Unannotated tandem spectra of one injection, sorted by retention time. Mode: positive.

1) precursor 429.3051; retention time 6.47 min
93.0740:34.3|107.0890:30.8|111.0816:37.7|123.1002:37.7|160.0803:24.7|225.9771:23.3|297.2985:23.3|304.1003:28.1|309.2781:100.0|310.2842:28.1|310.3091:27.4|324.3237:34.9|344.8467:25.3|349.1098:21.9|351.8892:29.5|411.2442:28.1|425.3553:26.7|427.2455:23.3

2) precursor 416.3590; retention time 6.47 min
136.9234:36.8|232.0515:27.2|251.1237:32.0|284.0632:39.2|295.1851:31.2|297.2815:100.0|300.9987:40.8|302.1426:33.6|333.1421:36.0|337.1697:28.8|349.3329:29.6|350.1964:30.4|351.1448:33.6|352.1394:31.2|373.1725:35.2|374.1674:26.4|375.1997:27.2|414.2780:39.2

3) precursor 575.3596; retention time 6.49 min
262.9892:69.7|265.1074:100.0|265.1365:65.2|266.8177:77.3|271.8999:77.3|301.1462:77.3|369.8605:75.8|403.3275:60.6|412.3102:66.7|445.0831:80.3|456.3553:81.8|458.3471:72.7|461.2746:81.8|485.3849:62.1|516.2676:66.7|517.2584:71.2|572.4460:63.6|573.3323:72.7

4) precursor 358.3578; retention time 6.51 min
131.0245:51.5|169.0271:45.6|186.0594:69.1|204.0143:29.4|229.0357:63.2|251.1299:72.0|270.9555:10.3|285.0467:55.9|288.9339:61.8|315.3034:66.2|323.2445:33.8|327.2347:44.1|335.2027:57.3|338.3289:48.5|341.3041:63.2|343.1523:44.1|351.8629:42.7|356.2466:100.0

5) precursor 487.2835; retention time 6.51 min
155.0716:23.7|171.0669:18.6|202.8562:19.5|226.9473:19.1|232.1332:23.3|239.1435:22.3|241.1579:23.7|248.1584:21.4|257.2489:20.9|272.9673:18.6|295.1678:21.4|347.6869:22.3|353.0173:20.9|407.3331:83.7|408.3357:22.8|449.7935:20.9|453.0027:21.4|485.2906:100.0

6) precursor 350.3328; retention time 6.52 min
174.1389:52.8|197.0481:42.5|245.0676:50.9|255.0843:43.4|258.8583:37.7|264.2363:32.1|290.0886:23.6|335.1736:37.7|337.8715:44.3|348.1731:51.9|348.2177:50.9|350.3378:100.0

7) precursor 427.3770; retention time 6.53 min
85.0750:5.2|125.1310:4.0|154.1710:4.7|267.2765:4.9|288.9173:5.0|289.8584:4.8|324.3264:100.0|325.3255:24.1|326.3310:4.1|425.3615:4.8|425.3925:5.2

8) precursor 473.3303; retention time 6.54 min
127.0394:100.0|262.9797:47.6|283.1585:55.7|287.1407:55.7|298.7416:85.2|307.1516:78.7|339.1517:75.4|371.1594:55.7|388.2915:60.7|411.2202:77.1|414.2687:72.1|423.3139:50.8|431.8363:62.3|449.2244:65.6|449.7443:78.7|454.4657:45.9|470.4369:72.1|471.3611:62.3

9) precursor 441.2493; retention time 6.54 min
121.0707:36.8|200.0966:36.8|209.1200:46.3|236.9642:52.6|247.2003:34.7|283.2595:81.1|291.2391:58.9|350.9157:44.2|352.0051:52.6|358.2569:38.9|373.1673:44.2|375.0072:52.6|402.1581:44.2|404.8285:37.9|414.9536:37.9|424.2398:44.2|438.7870:100.0|439.2693:68.4

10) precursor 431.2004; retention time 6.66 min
97.1043:95.0|138.9966:86.7|157.0032:80.0|193.9956:88.3|204.9906:75.0|228.1392:86.7|249.0466:81.7|296.0747:86.7|309.2813:83.4|339.1641:80.0|339.9856:85.0|354.0952:80.0|364.9207:80.0|375.4001:100.0|380.2466:85.0|411.3450:76.7|420.2932:98.4|424.3051:75.0

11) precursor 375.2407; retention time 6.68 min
131.0018:66.6|149.0717:56.1|155.0371:64.9|181.1197:78.9|189.1780:100.0|237.0040:52.6|243.0470:45.6|254.9320:52.6|263.2379:43.8|264.1331:47.4|299.2680:70.2|304.2566:40.4|308.3106:28.1|314.2232:59.6|321.2327:57.9|372.3411:63.1|373.3479:54.4

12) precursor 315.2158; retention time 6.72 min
111.1172:79.6|132.8257:59.2|178.1589:51.8|214.9968:81.5|215.8614:68.5|241.2197:40.7|257.1482:92.6|261.9123:81.5|277.2088:44.4|313.2092:100.0

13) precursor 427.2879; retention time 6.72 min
121.1034:11.4|150.9731:14.0|247.2408:10.2|309.2791:8.8|311.2953:100.0|317.1011:9.0|324.3296:7.8|336.9576:11.6|355.7222:9.7|362.3476:8.5|366.0924:10.2|368.8468:13.0|379.1766:9.7|424.2688:30.3|424.7783:10.7|425.2860:19.9|425.3542:10.7|425.7451:11.1

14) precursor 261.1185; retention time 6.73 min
111.0039:100.0|192.1042:89.3|201.9757:46.5|210.9223:67.9|223.0517:69.7|240.1391:92.9|245.1891:58.9|259.1562:75.0|259.1818:69.7

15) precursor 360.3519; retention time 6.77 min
136.1071:48.9|212.1408:47.7|256.2872:37.5|267.2664:34.1|284.8149:36.3|297.1851:29.5|317.1117:48.9|320.0529:36.3|335.2173:31.8|358.3770:100.0|358.7388:51.1

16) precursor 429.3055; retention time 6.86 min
101.0638:59.7|109.1123:81.8|146.1146:62.3|209.1829:51.9|210.1770:67.5|232.0208:50.6|263.9967:53.2|284.0258:50.6|293.0106:55.8|311.2948:100.0|333.8010:58.4|336.0628:70.1|341.6678:74.0|344.0262:59.7|355.1027:58.4|362.8360:55.8|380.2388:58.4|426.9321:53.2

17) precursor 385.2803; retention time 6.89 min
145.0965:16.2|199.7896:13.3|215.0025:15.1|220.1542:14.4|238.8762:11.4|254.2426:14.8|258.7941:11.1|268.8629:12.9|284.8550:12.6|323.2220:14.0|334.2922:19.2|338.1859:17.7|342.2144:10.7|343.1815:24.3|345.2122:13.7|371.6535:13.7|382.9174:11.1|383.1801:100.0

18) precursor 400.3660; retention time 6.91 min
81.0327:22.4|97.1023:19.4|135.0020:23.5|191.2253:20.0|281.2491:17.7|284.3315:15.3|306.9177:17.7|310.0425:17.7|311.2956:100.0|312.2940:25.3|312.3420:17.1|312.9297:31.2|313.1092:23.5|329.8464:18.2|349.0947:15.3|361.1931:14.7|365.0309:28.2|384.3327:58.8

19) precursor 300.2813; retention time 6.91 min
143.1067:55.5|145.0870:60.3|162.0477:52.4|165.1250:52.4|197.0537:73.0|229.0237:46.0|231.2517:50.8|234.9068:52.4|237.2888:50.8|241.0034:50.8|245.2484:49.2|257.0971:52.4|257.2484:80.9|283.2619:100.0|298.2428:50.8|298.3562:61.9

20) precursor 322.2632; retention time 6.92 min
76.9282:57.7|117.9682:13.5|118.1109:26.9|140.8894:82.7|157.0057:38.5|179.0739:67.3|184.0210:75.0|185.0672:21.2|192.8773:61.5|226.2433:48.1|233.9561:50.0|269.1177:84.6|273.0989:94.2|285.3324:100.0|317.6968:90.4|320.2167:73.1|320.2488:40.4

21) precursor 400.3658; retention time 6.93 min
135.1152:10.8|232.0877:10.0|252.9275:10.3|267.8483:9.7|275.3233:13.9|276.1494:9.5|293.2221:10.5|310.7928:11.8|311.0805:10.0|311.2909:100.0|311.9270:10.5|312.2896:23.9|313.2993:10.3|341.2563:12.9|365.3198:13.4|397.2122:10.5|398.3235:11.6|398.3593:13.4

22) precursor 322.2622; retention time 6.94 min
98.9880:75.0|135.0296:80.8|175.2173:51.9|192.8911:61.5|233.0802:53.8|269.0947:100.0|269.1404:80.8|275.1945:69.3|303.2469:55.8|320.1418:40.4

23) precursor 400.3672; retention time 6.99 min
139.0011:32.3|217.0411:25.5|237.1843:26.7|246.9496:18.6|307.8559:32.3|311.2953:100.0|312.2944:23.0|329.1505:26.7|333.1796:27.3|339.2553:24.2|344.2218:23.0|358.1959:22.4|361.2192:27.3|363.8793:25.5|365.2662:23.0|370.2697:24.2|381.3534:29.8|398.0492:24.2

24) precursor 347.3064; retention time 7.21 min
123.0073:91.7|151.1147:81.3|201.8908:100.0|203.1482:60.4|258.8647:100.0|271.2012:75.0|288.8865:83.3|289.1978:83.3|303.2261:79.2|304.1868:89.6|345.0710:77.1

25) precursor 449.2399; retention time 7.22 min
209.0305:4.9|216.1012:5.5|255.0270:6.4|281.1556:5.5|281.2391:5.4|282.1409:5.6|311.9621:6.5|313.3063:4.9|318.9926:5.6|369.2958:100.0|369.3449:4.9|369.7359:6.2|370.3026:20.7|371.1013:5.1|371.3035:9.1|372.9553:4.3|383.2720:5.5|447.2727:5.2

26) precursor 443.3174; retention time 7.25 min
155.8830:67.3|226.1175:73.4|227.1901:81.6|335.2244:77.5|339.0539:75.5|339.2041:67.3|351.0158:71.4|368.1895:89.7|373.2128:65.3|373.2897:71.4|377.2722:67.3|378.3244:100.0|382.1935:67.3|400.2521:95.9|440.4011:91.8|441.2535:87.7|441.3036:75.5|441.7720:87.7

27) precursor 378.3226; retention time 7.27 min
122.9742:56.4|123.8873:100.0|180.1111:79.0|182.0178:58.1|199.9865:37.1|226.0276:62.9|270.9684:74.2|293.0073:29.0|295.8655:54.8|306.0290:75.8|329.1994:58.1|337.2313:54.8|353.1816:41.9|376.2446:72.6

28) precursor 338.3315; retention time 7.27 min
88.0426:52.5|114.0904:48.8|142.1250:42.7|165.9852:43.9|198.1754:58.6|209.1858:53.7|251.1328:28.0|268.2693:48.8|268.7258:48.8|282.2879:40.2|295.1983:47.6|303.2987:100.0|306.3145:32.9|320.3375:46.3|321.3199:61.0|334.7471:37.8|336.2088:42.7|336.2964:48.8

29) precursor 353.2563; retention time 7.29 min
97.0512:13.1|111.0835:12.0|113.0829:9.6|156.0942:10.9|163.1539:11.8|166.0980:10.0|170.1595:10.4|184.1693:11.3|196.9697:10.0|226.2162:11.3|261.0110:9.1|261.2908:9.8|277.7754:13.8|313.2908:16.2|321.3064:20.9|331.2897:10.4|333.3431:9.3|338.3395:100.0

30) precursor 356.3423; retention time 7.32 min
95.0871:7.0|109.1041:8.4|135.0019:6.8|156.1440:8.9|210.9657:7.3|223.2360:7.7|296.3550:7.5|304.3292:11.4|313.3023:7.8|314.2936:6.8|321.3166:29.2|332.3086:8.0|336.2565:7.0|338.3412:100.0|339.3468:17.7|340.3500:14.5|354.2523:7.3|354.3160:10.1

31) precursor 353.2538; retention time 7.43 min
86.0338:36.4|112.1136:54.1|113.0766:52.9|135.0018:49.4|185.1158:52.9|249.0179:49.4|295.2864:61.2|302.1041:36.4|311.2733:36.4|311.2979:47.0|313.1700:100.0|313.2922:47.0|331.3011:41.2|331.7753:48.2|332.3093:45.9|338.3406:60.0|338.7203:38.8|351.2527:100.0

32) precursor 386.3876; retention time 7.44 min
120.9785:20.4|210.8499:14.1|265.1621:22.5|283.0106:13.6|305.1105:20.9|317.1575:22.0|324.0060:19.9|324.3213:20.9|324.3643:14.7|338.3358:15.2|338.3908:16.2|350.3560:17.8|368.3893:100.0|368.4376:17.8|369.3987:45.5|370.9631:15.2|372.8091:14.1|384.2347:17.3

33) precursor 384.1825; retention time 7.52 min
102.0564:49.4|128.9098:64.9|130.9947:48.1|136.0953:45.5|202.8786:48.1|233.0677:64.9|242.2125:58.5|251.8427:48.1|272.0686:48.1|281.0319:75.3|315.0768:57.1|338.3906:81.8|364.3082:48.1|364.3614:61.1|366.3660:51.9|368.3819:100.0|379.4124:46.8|382.1814:53.3

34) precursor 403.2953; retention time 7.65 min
127.1176:27.0|171.1392:100.0|172.1434:22.5|223.0901:21.0|270.9815:18.0|280.0587:24.5|283.2718:25.0|285.9813:12.5|293.2526:25.5|332.9581:24.0|348.6706:29.0|351.0194:5.0|395.8210:27.5|400.7856:17.0|401.2160:16.0|401.2620:19.0|401.2788:10.0|401.2894:16.5

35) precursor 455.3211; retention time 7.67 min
142.9376:100.0|143.8575:82.0|201.1478:82.0|214.2445:92.0|249.0055:70.0|254.0618:74.0|266.1970:60.0|270.9849:68.0|271.7947:82.0|315.0065:66.0|325.2216:62.0|361.3329:76.0|403.1799:78.0|413.2561:66.0|418.3611:80.0|446.4357:72.0|449.1014:80.0|453.2828:80.0

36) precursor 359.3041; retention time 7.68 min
109.1083:24.4|125.1331:28.7|158.9742:26.8|167.1848:29.9|229.1591:23.2|244.8246:19.5|267.2638:100.0|268.2727:26.2|285.2818:20.7|288.9135:18.9|320.1703:23.2|334.3068:25.0|341.3007:51.8|355.1255:4.9|357.1874:20.1|357.2776:29.3

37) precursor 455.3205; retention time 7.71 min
182.8997:60.7|198.0915:58.9|248.9837:78.5|280.1556:69.6|296.9039:75.0|353.2643:73.2|359.0028:69.6|366.2334:60.7|397.2798:62.5|403.7558:98.2|412.2698:58.9|413.1887:100.0|413.2725:60.7|423.2767:71.4|424.9243:76.8|427.1425:55.3|452.7945:82.1|453.3304:73.2

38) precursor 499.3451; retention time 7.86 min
155.9377:95.7|226.9652:87.2|251.0321:46.8|261.1398:95.7|273.2271:66.0|276.1527:97.9|296.8695:78.7|372.9170:61.7|382.2753:59.6|438.1197:97.9|452.1601:59.6|480.5125:72.3|497.3054:100.0|497.3571:61.7|497.3925:63.8

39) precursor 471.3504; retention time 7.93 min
135.0018:100.0|153.1765:82.0|175.1803:82.0|215.0900:60.0|294.1358:80.0|324.3857:78.0|340.7083:64.0|375.2453:76.0|381.3067:84.0|398.2953:84.0|413.2598:96.0|423.1820:82.0|432.0711:64.0|451.3391:78.0|468.3305:82.0|469.2065:88.1|469.2529:86.0|469.3572:88.1

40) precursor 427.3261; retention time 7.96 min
119.9498:44.2|133.0482:45.3|258.0744:38.4|260.9436:33.7|284.1233:38.4|304.0167:39.5|318.8896:44.2|320.8793:39.5|343.2000:50.0|345.1236:59.3|357.1573:58.1|379.3393:52.3|385.3045:44.2|392.6521:48.8|425.2805:100.0

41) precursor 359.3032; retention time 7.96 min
102.0184:45.1|109.1073:34.4|111.1192:33.6|226.9562:38.5|228.1871:42.6|250.2570:32.8|253.1712:37.7|256.0578:43.4|258.9447:30.3|264.9678:25.4|266.9086:31.2|267.2710:91.8|285.2751:9.0|291.0723:11.5|314.8440:20.5|338.2007:53.3|341.3011:100.0|342.3108:60.6

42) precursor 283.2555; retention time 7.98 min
91.9370:67.9|107.9700:67.9|126.1123:19.6|139.1538:60.7|145.1013:71.4|147.1123:69.6|153.1323:85.7|181.1624:57.1|190.9804:69.6|191.1879:100.0|194.9556:46.4|208.2170:64.3|209.1859:69.6|216.9240:33.9|240.9044:75.0|247.2461:89.3|248.2444:67.9|281.1624:78.6

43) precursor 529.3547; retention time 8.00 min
226.9497:52.3|245.1452:61.5|246.1496:67.7|270.9782:81.6|291.2249:55.4|326.3098:66.2|338.9621:66.2|378.7927:64.6|393.9701:63.1|397.9341:67.7|421.2437:69.3|433.4498:56.9|469.3617:70.8|511.3724:53.9|526.2949:50.8|527.3226:50.8|527.4186:100.0|527.4506:55.4

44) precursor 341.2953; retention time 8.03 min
103.0421:85.4|184.1775:90.3|196.1719:82.9|236.1589:12.2|267.2632:100.0|301.2126:100.0|339.2574:78.1|339.2812:97.6|339.7162:80.5

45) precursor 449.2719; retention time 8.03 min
244.9990:8.6|269.1339:5.5|272.0638:9.0|275.1615:6.3|316.2688:8.8|345.7561:10.0|381.2960:100.0|382.3004:17.8|384.8282:5.5|402.2574:7.1|404.2849:9.4|411.3448:8.2|415.7277:9.0|432.1501:6.1|446.2550:10.2|447.1064:8.4|447.1972:7.8|447.3074:17.8

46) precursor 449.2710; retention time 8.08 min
156.1091:26.1|227.0611:24.2|244.9989:27.4|257.1320:28.0|273.0592:12.1|343.0341:21.7|379.0059:30.6|379.9169:21.7|381.2941:100.0|382.3018:48.4|409.2395:15.3|410.2152:22.3|423.2067:28.0|431.2319:21.0|447.1297:31.2|447.1675:21.0|447.2787:22.9|447.3514:21.0

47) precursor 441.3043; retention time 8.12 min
165.0888:63.5|171.1160:57.2|259.1300:41.3|277.2513:100.0|324.2349:55.6|329.0942:61.9|330.8367:47.6|372.1288:55.6|381.3035:77.8|382.2979:90.5|399.2964:60.3|413.1946:60.3|421.3454:23.8|438.2730:90.5|438.3230:25.4|439.3153:46.1|439.3527:52.4

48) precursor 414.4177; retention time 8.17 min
159.1171:100.0|224.9726:61.5|344.8978:38.5|371.1623:61.5|375.2993:67.3|394.4006:61.5|396.4161:96.2|397.4220:61.5|401.9178:36.5|406.7398:23.1|411.3080:84.6|412.3500:36.5

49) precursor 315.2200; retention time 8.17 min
165.1273:93.9|202.9977:64.0|218.1302:80.0|241.1205:10.0|245.0579:64.0|261.9087:66.0|275.8978:72.0|295.1845:18.0|303.3540:100.0|312.7990:92.0|313.2184:60.0|313.2532:76.0|313.2778:32.0

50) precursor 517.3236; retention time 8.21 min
123.8718:41.0|128.9529:32.8|158.9667:37.7|210.0359:35.2|255.8222:30.3|294.9729:35.2|312.2997:39.3|315.0096:30.3|355.3018:45.1|440.9694:36.1|450.9886:33.6|469.8149:37.7|471.2999:41.8|483.3173:40.1|512.9897:29.5|514.3428:38.5|515.2369:33.6|515.3617:100.0

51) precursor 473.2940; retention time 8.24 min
117.0211:36.7|135.0009:58.7|235.1537:37.6|256.0705:38.5|270.9767:43.1|271.0012:37.6|311.2910:73.4|317.2533:38.5|369.2021:36.7|397.3200:66.1|429.2959:34.9|431.3146:55.0|446.2968:41.3|462.8269:46.8|470.3707:38.5|471.1745:54.1|471.3355:100.0|471.3727:39.4

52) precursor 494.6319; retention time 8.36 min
128.9530:63.3|135.0054:91.6|140.0686:61.7|147.9270:58.3|210.1196:68.3|241.1425:66.6|246.9718:53.3|270.9753:75.0|288.9272:55.0|351.3219:58.3|356.8980:71.7|357.9101:53.3|377.2261:80.0|453.3417:51.7|470.9676:100.0|487.3379:83.3|490.4489:55.0|491.3396:56.7

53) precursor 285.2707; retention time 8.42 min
80.0219:100.0|101.0639:55.2|109.1083:34.5|111.0856:89.7|117.1030:89.7|129.0909:67.3|131.0108:81.1|131.1065:75.9|138.0269:51.7|149.1324:36.2|155.9974:60.3|163.1516:77.6|169.1979:77.6|173.1503:94.9|173.1686:29.3|245.1143:51.7|271.8374:36.2|283.2687:69.0

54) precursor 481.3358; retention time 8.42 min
185.9915:56.0|206.9870:91.5|218.0364:62.7|249.7442:100.0|256.3000:81.4|285.2752:59.3|314.1171:64.4|320.3093:54.3|320.9364:88.1|334.0741:61.0|335.7677:54.3|388.0127:56.0|395.1327:54.3|397.8114:67.8|411.3045:72.9|415.2166:79.7|439.3120:57.6|479.3718:74.6

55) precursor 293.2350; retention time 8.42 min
140.1086:4.6|142.1270:6.2|145.1038:7.1|155.1063:5.9|158.1193:6.2|158.9642:4.0|160.1348:100.0|161.1397:11.2|177.1615:4.8|177.9597:6.1|182.0823:6.6|203.9120:5.4|236.1620:5.0|251.1583:5.4|273.2252:6.1|274.2182:5.7|275.1582:5.8|291.1475:7.1

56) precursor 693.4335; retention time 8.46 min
171.1032:44.2|226.9472:74.4|243.0467:55.8|309.2859:66.3|310.2737:45.4|353.2603:48.9|404.7758:45.4|455.4880:62.8|510.8958:45.4|529.3998:47.7|620.4361:61.6|621.4324:45.4|622.4056:50.0|642.4290:44.2|672.9008:60.5|689.8721:57.0|691.4659:100.0|691.7029:58.1

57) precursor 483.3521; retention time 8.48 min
125.0440:93.2|128.9529:94.8|169.2030:44.1|288.0784:81.3|294.9317:55.9|303.9715:66.1|313.2569:88.1|347.9761:69.5|418.2552:45.7|421.3582:61.0|441.2868:55.9|468.2759:66.1|469.2928:40.7|480.5384:13.6|481.2654:96.6|481.3451:100.0|481.4026:32.2

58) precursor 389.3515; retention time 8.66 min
127.1504:28.9|149.0236:100.0|150.0280:29.5|155.1980:22.5|167.0346:57.2|197.2325:20.2|198.2287:21.4|214.2213:20.8|255.0653:20.8|255.2751:31.2|256.2776:30.1|260.8441:31.2|279.1572:83.3|279.9125:27.2|303.8398:24.3|313.3072:67.0|314.3182:23.7|371.3469:20.8

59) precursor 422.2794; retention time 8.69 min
150.9754:55.2|179.0393:50.8|226.9518:73.1|240.1268:56.7|257.1993:61.2|270.9705:55.2|284.9930:41.8|285.9143:47.7|336.8554:43.3|352.8903:41.8|353.2643:49.2|383.2216:61.2|384.2235:34.3|388.4677:35.8|402.2177:43.3|414.0862:71.6|419.2697:100.0|420.1186:53.7

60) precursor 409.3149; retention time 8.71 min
116.8598:86.2|135.0047:94.8|136.0236:63.8|159.1901:100.0|160.8466:63.8|254.8746:84.5|270.9787:91.4|290.7839:70.7|323.2366:70.7|329.3441:86.2|341.1277:67.2|343.8678:62.1|400.3160:79.3|405.0243:86.2|405.0724:82.7|405.4931:81.0|406.7243:75.8|407.3225:65.5

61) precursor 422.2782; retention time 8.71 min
110.9956:100.0|193.0570:55.8|216.9095:53.5|217.1088:53.5|226.2822:60.5|226.9563:79.1|270.9761:83.8|295.1884:69.8|347.3048:88.4|352.8940:23.3|354.8894:83.8|357.1375:76.8|365.1830:90.7|383.2176:25.6|419.1392:93.1|419.2777:62.8|420.2645:62.8

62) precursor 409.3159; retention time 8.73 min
84.9446:59.6|124.0757:76.9|135.0028:96.2|135.1199:71.2|198.2343:71.2|217.0795:80.8|247.0968:88.5|252.8389:57.7|265.9958:57.7|270.9694:53.9|327.4075:86.6|347.2750:69.3|364.8901:67.3|375.2727:55.8|376.0518:61.5|388.3185:100.0|393.2124:73.1|407.1943:76.9

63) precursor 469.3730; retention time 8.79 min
121.1055:75.7|197.9766:60.6|226.9546:65.1|241.0125:74.2|325.2037:57.6|333.8844:60.6|335.1734:65.1|354.9413:69.6|364.9280:74.2|401.9460:56.1|403.0799:62.1|444.4279:56.1|451.8680:65.1|452.1472:53.0|466.6711:100.0|466.8164:77.2|467.2387:54.5|467.2818:51.5

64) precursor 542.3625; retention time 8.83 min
111.1191:46.2|135.0074:100.0|265.9726:48.1|270.9773:71.2|273.0721:48.1|313.2072:56.8|317.8735:45.2|338.9691:40.4|364.9275:46.2|404.9194:70.2|407.0848:40.4|412.0628:55.8|413.2312:48.1|415.0455:46.2|474.9401:40.4|508.2535:44.2|517.9998:48.1|539.2623:44.2

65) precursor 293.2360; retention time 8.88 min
101.0798:11.5|113.1232:11.0|136.0885:10.8|140.1110:13.7|142.1210:26.7|150.1694:15.4|158.9668:21.3|159.9618:12.3|160.1344:100.0|161.1394:14.0|165.8417:11.0|226.9565:8.6|230.9823:11.0|254.1950:7.6|273.2171:16.9|274.2115:8.3|274.2378:10.3|291.2522:11.3

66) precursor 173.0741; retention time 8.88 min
93.8569:100.0|125.1375:70.0|154.9724:96.0|156.1066:44.0|158.9742:100.0

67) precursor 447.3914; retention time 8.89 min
97.1043:29.9|111.1183:40.1|113.1344:27.8|117.0943:56.7|127.1484:48.6|141.1665:59.9|175.1293:41.7|197.2273:49.7|198.2288:46.5|248.1053:32.1|255.2666:100.0|289.1844:30.5|307.3607:34.7|313.3097:74.3|314.3208:33.1|397.7560:36.3|413.8189:27.3|445.2783:36.3

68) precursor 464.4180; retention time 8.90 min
195.1198:31.8|196.2361:36.3|197.2298:37.1|198.2288:28.0|207.0987:29.5|226.9684:38.6|255.2625:56.1|259.7878:78.8|270.9768:29.5|313.0283:29.5|313.3136:33.3|381.3306:28.8|393.2134:37.9|398.2483:32.6|403.3560:28.8|420.6523:28.8|447.3976:100.0|448.4051:43.9

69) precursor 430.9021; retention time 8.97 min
109.1041:25.0|191.1619:22.4|226.1265:15.8|226.9521:100.0|294.9353:22.4|295.9820:19.4|312.2997:17.9|316.9309:18.4|334.1177:21.4|362.9238:15.3|364.9243:20.4|415.3054:29.6|428.2978:25.0|428.4429:23.0|429.1930:18.9|429.2548:20.4|429.3133:18.4|429.3420:22.4

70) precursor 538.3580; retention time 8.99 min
122.0997:68.5|136.1095:52.1|226.9582:53.4|240.2502:82.2|256.2777:74.0|259.0832:63.0|261.1656:71.2|270.9850:95.9|282.2982:60.3|331.9460:54.8|345.1866:54.8|367.2281:60.3|401.9405:100.0|404.9442:54.8|458.9169:63.0|458.9650:71.2|507.2903:56.2|531.0681:74.0

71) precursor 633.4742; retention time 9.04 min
127.0369:31.2|187.0970:54.9|197.1346:43.0|226.9518:66.7|255.2697:34.0|270.9782:38.2|294.9351:35.4|303.1809:34.0|313.3109:72.2|362.9242:100.0|367.2354:34.0|429.3865:36.8|430.9126:60.4|441.3621:34.7|487.3110:32.6|498.9135:37.5|507.3364:31.9|609.3768:43.7

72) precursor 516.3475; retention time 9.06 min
89.8876:65.4|129.9558:63.0|135.0045:54.3|158.9590:45.7|175.9528:44.4|270.9911:51.8|326.8455:55.5|381.2897:58.0|382.2981:46.9|391.2018:59.3|404.9556:55.5|424.2182:54.3|472.0687:45.7|478.1721:45.7|513.3033:54.3|513.3942:100.0|514.3041:55.5|514.4144:67.9

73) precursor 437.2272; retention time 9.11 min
123.1179:71.2|134.9998:100.0|184.8969:44.1|293.9216:47.5|304.2324:45.7|309.1955:47.5|309.9728:67.8|320.8733:50.8|329.1748:64.4|347.1829:62.7|357.1354:66.1|368.9391:83.0|389.1705:42.4|411.3858:77.9|432.8709:66.1|434.2882:50.8|435.1582:67.8|435.2509:72.9

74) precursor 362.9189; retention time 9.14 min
79.0636:13.4|158.9657:85.1|226.9530:100.0|226.9984:4.2|227.9529:16.1|302.1772:18.4|304.9754:13.4|305.1562:5.4|347.2864:13.8|360.3732:22.6|361.0080:14.6|361.0722:21.5|361.1032:47.1|361.1401:45.6|361.1792:15.7|361.3550:16.9

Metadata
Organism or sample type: Homo sapiens
Acquired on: maXis
Preparation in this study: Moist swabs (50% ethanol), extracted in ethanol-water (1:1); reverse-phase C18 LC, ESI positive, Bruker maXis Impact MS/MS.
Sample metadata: extract: ethanol-water (1:1); method: electrospray ionization (positive), C18 reverse phase, maXis Impact; clinical group: healthy; material: skin swab
Study: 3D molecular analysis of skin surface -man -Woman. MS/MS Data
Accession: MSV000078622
